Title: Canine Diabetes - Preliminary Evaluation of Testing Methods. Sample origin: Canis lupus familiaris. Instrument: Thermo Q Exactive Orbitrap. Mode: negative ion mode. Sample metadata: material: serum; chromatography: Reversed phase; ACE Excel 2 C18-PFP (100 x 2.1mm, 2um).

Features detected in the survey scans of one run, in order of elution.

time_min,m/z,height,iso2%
10.08,175.959,1.4e5,-
10.09,242.943,4.6e5,2
10.09,261.985,2.1e5,8
10.09,310.931,9.9e4,-
10.09,378.918,4.2e4,-
10.11,337.142,1.9e5,-
10.12,244.995,1.6e5,10
10.12,281.010,4.0e4,-
10.14,391.189,2.4e5,-
10.14,309.101,9.3e4,-
10.14,485.177,7.0e4,-
10.14,143.035,6.0e4,-
10.14,239.092,5.1e4,-
10.14,186.041,4.3e4,-
10.14,293.116,3.9e4,-
10.15,232.101,8.6e4,-
10.16,276.127,2.0e5,-
10.16,409.190,5.7e4,-
10.18,312.985,8.5e4,-
10.18,98.024,7.3e4,-
10.18,157.087,4.5e4,-
10.18,185.082,4.1e4,-
10.20,239.002,1.1e5,-
10.20,232.915,7.9e4,-
10.20,533.130,4.7e4,-
10.20,215.039,4.0e4,-
10.21,127.051,4.7e4,-
10.21,137.036,4.0e4,-
10.22,107.025,7.9e4,-
10.24,347.153,4.0e5,4
10.24,275.023,2.4e5,-
10.24,347.244,1.9e5,-
10.24,104.954,1.8e5,-
10.24,498.290,1.2e5,-
10.24,227.090,4.6e4,-
10.27,138.020,2.8e5,-
10.27,187.098,1.4e5,-
10.27,143.108,1.1e5,-
10.27,155.071,5.1e4,-
10.27,259.028,4.2e4,-
